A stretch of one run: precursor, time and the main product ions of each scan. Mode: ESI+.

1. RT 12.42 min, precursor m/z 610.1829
|m/z|RelativeIntensity [%]|
|:-:|:-:|
|117.095|13|
|147.063|20|
|149.044|41|
|167.056|14|
|170.152|13|
|219.243|13|
|221.085|30|
|222.082|19|
|239.093|48|
|266.998|19|
|281.050|18|
|285.010|24|
|296.110|14|
|299.059|34|
|300.063|25|
|341.034|13|
|344.979|19|
|346.981|14|
|355.069|100|
|355.110|24|
|356.074|39|
|357.069|28|
|373.074|16|
|389.783|13|
|400.984|34|
|414.945|14|
|415.034|28|
|418.991|35|

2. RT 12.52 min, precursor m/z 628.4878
|m/z|RelativeIntensity [%]|
|:-:|:-:|
|111.125|11|
|133.084|17|
|172.126|11|
|247.055|9|
|264.270|8|
|291.195|11|
|301.202|12|
|308.962|8|
|317.210|8|
|330.321|10|
|342.223|11|
|369.314|10|
|380.666|10|
|386.952|10|
|444.910|8|
|477.299|9|
|513.209|11|
|523.055|9|
|538.087|10|
|560.269|9|
|560.501|100|
|561.502|29|
|561.605|8|
|562.513|14|
|563.148|10|
|588.513|10|
|625.599|8|
|626.525|11|

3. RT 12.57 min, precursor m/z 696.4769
|m/z|RelativeIntensity [%]|
|:-:|:-:|
|82.944|8|
|148.085|7|
|175.136|6|
|229.143|13|
|247.115|6|
|261.171|7|
|278.949|7|
|311.295|6|
|322.964|6|
|355.080|7|
|371.251|12|
|443.143|6|
|447.939|8|
|452.934|6|
|538.701|11|
|560.498|100|
|560.957|7|
|561.504|30|
|562.422|9|
|599.527|6|
|599.590|8|
|639.494|7|
|651.387|6|
|686.853|6|
|692.518|10|
|693.466|8|
|693.606|6|
|693.646|8|

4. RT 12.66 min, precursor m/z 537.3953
|m/z|RelativeIntensity [%]|
|:-:|:-:|
|81.073|3|
|82.067|3|
|91.051|2|
|95.086|5|
|96.093|3|
|146.031|2|
|186.188|2|
|222.220|2|
|247.052|2|
|252.270|19|
|253.293|2|
|256.267|3|
|257.268|2|
|263.911|2|
|264.269|100|
|265.272|21|
|265.310|2|
|281.291|4|
|282.278|26|
|283.281|10|
|283.335|3|
|294.324|2|
|298.297|3|
|299.298|6|
|311.296|2|
|336.805|2|
|426.799|3|
|537.397|69|

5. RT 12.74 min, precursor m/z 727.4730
|m/z|RelativeIntensity [%]|
|:-:|:-:|
|87.046|14|
|184.084|7|
|200.129|9|
|203.130|9|
|241.068|6|
|291.226|8|
|313.200|8|
|341.190|9|
|537.400|6|
|551.388|10|
|579.482|7|
|663.496|7|
|665.463|8|
|666.361|5|
|666.496|15|
|667.501|5|
|670.601|10|
|682.197|6|
|685.434|100|
|685.527|7|
|686.440|23|
|687.431|12|
|688.435|11|
|689.955|9|
|724.654|6|
|724.756|6|
|725.516|5|
|725.629|5|

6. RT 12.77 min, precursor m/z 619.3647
|m/z|RelativeIntensity [%]|
|:-:|:-:|
|107.965|13|
|121.100|16|
|125.101|16|
|182.941|18|
|221.007|14|
|225.023|17|
|247.940|16|
|294.270|15|
|313.193|13|
|332.105|13|
|337.269|13|
|403.126|13|
|404.188|13|
|407.143|14|
|414.022|16|
|475.985|19|
|477.987|19|
|537.396|18|
|541.011|15|
|548.232|13|
|558.046|16|
|573.352|47|
|616.455|16|
|616.582|15|
|617.373|13|
|617.467|20|
|617.526|16|
|619.366|100|

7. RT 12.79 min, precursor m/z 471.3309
|m/z|RelativeIntensity [%]|
|:-:|:-:|
|117.962|11|
|212.234|14|
|236.874|10|
|263.076|10|
|284.256|8|
|318.787|10|
|331.110|7|
|341.216|12|
|353.112|14|
|381.268|14|
|408.452|13|
|416.214|9|
|425.282|8|
|427.256|7|
|430.302|5|
|444.357|9|
|446.316|11|
|469.301|12|
|469.368|10|
|471.327|100|

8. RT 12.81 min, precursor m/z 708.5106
|m/z|RelativeIntensity [%]|
|:-:|:-:|
|160.077|10|
|233.022|8|
|242.292|9|
|261.180|8|
|286.138|9|
|323.171|12|
|434.299|9|
|439.224|8|
|481.367|10|
|495.271|52|
|496.264|10|
|497.267|13|
|551.331|100|
|552.329|20|
|553.324|9|
|571.447|11|
|607.387|42|
|608.388|21|
|609.401|23|
|637.900|9|
|639.538|9|
|663.383|11|
|663.455|50|
|664.455|29|
|664.533|9|
|665.466|17|
|668.862|9|
|705.497|9|

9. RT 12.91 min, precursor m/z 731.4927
|m/z|RelativeIntensity [%]|
|:-:|:-:|
|89.061|3|
|184.072|3|
|185.088|2|
|216.921|3|
|243.155|3|
|358.040|2|
|552.326|3|
|585.137|3|
|591.496|3|
|597.006|2|
|597.697|4|
|607.392|4|
|660.437|3|
|663.446|3|
|675.634|4|
|684.218|4|
|685.430|11|
|686.083|2|
|686.438|100|
|687.441|72|
|687.805|4|
|688.443|17|
|688.532|3|
|688.578|3|
|689.447|4|
|726.362|2|
|727.964|2|
|729.064|4|

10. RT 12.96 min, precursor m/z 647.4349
|m/z|RelativeIntensity [%]|
|:-:|:-:|
|119.997|12|
|177.151|12|
|187.144|11|
|212.210|13|
|220.971|11|
|252.278|13|
|264.265|100|
|282.286|11|
|283.288|19|
|383.011|9|
|435.238|14|
|478.984|9|
|489.508|14|
|505.576|9|
|515.354|11|
|533.333|9|
|535.672|12|
|560.493|10|
|587.538|10|
|591.510|10|
|597.977|12|
|613.604|10|
|615.935|15|
|630.640|8|
|631.613|9|
|631.878|10|
|644.596|10|
|647.431|26|

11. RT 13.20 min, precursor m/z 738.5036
|m/z|RelativeIntensity [%]|
|:-:|:-:|
|80.950|14|
|120.966|21|
|158.967|42|
|164.010|100|
|184.074|30|
|226.954|31|
|230.933|13|
|243.937|16|
|247.233|13|
|415.222|17|
|433.242|15|
|459.249|20|
|478.850|17|
|502.266|13|
|558.485|17|
|575.498|25|
|577.518|14|
|597.481|22|
|598.493|29|
|599.502|42|
|599.613|17|
|600.513|15|
|682.458|15|
|683.490|17|
|698.485|15|
|735.451|22|
|736.450|27|
|738.497|52|

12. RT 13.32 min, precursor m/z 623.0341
|m/z|RelativeIntensity [%]|
|:-:|:-:|
|99.994|44|
|101.004|39|
|123.114|30|
|186.975|30|
|198.230|32|
|227.985|45|
|229.922|33|
|264.265|70|
|291.938|43|
|330.975|57|
|393.971|40|
|400.762|34|
|413.977|32|
|415.986|32|
|416.966|45|
|430.685|30|
|431.704|31|
|434.965|37|
|442.271|33|
|455.983|34|
|458.713|30|
|476.009|41|
|477.993|61|
|496.828|38|
|540.004|100|
|558.007|43|
|566.634|32|
|623.030|78|

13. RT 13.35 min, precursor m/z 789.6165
|m/z|RelativeIntensity [%]|
|:-:|:-:|
|66.000|11|
|89.052|15|
|125.002|12|
|159.160|13|
|184.075|100|
|185.078|10|
|265.253|9|
|284.058|13|
|288.846|9|
|333.127|10|
|346.161|10|
|350.312|10|
|353.261|13|
|353.287|14|
|369.268|10|
|384.063|12|
|417.691|10|
|447.681|9|
|484.744|12|
|542.166|9|
|605.551|14|
|651.355|12|
|666.470|9|
|710.643|11|
|714.932|9|
|733.542|11|
|766.493|10|
|789.608|22|

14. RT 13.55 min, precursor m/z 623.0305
|m/z|RelativeIntensity [%]|
|:-:|:-:|
|133.102|17|
|186.964|30|
|189.011|15|
|210.914|15|
|226.980|16|
|249.981|15|
|286.933|17|
|331.954|32|
|351.961|22|
|379.766|17|
|381.729|15|
|391.978|15|
|393.971|33|
|395.986|15|
|428.715|16|
|455.999|43|
|457.797|17|
|464.354|18|
|475.994|34|
|477.986|74|
|501.353|16|
|525.038|19|
|539.789|16|
|540.005|97|
|541.010|18|
|558.013|31|
|564.723|15|
|623.031|100|

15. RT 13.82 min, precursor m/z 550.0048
|m/z|RelativeIntensity [%]|
|:-:|:-:|
|113.961|18|
|115.960|100|
|133.972|19|
|180.928|15|
|324.125|15|
|342.358|13|
|354.850|21|
|371.824|18|
|385.357|19|
|400.834|16|
|406.781|15|
|411.829|12|
|416.327|14|
|421.339|19|
|435.749|17|
|442.706|17|
|443.275|12|
|446.697|12|
|459.258|15|
|461.890|13|
|471.975|14|
|479.750|14|
|498.819|15|
|506.431|17|
|518.989|20|
|526.502|19|
|526.981|12|
|536.225|19|

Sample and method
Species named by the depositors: Homo sapiens
Acquired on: maXis
Preparation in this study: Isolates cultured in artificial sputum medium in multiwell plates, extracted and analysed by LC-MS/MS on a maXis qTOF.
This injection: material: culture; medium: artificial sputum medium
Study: CF Strains ASM Media
Keywords: Cystic Fibrosis, isolates, pathogen
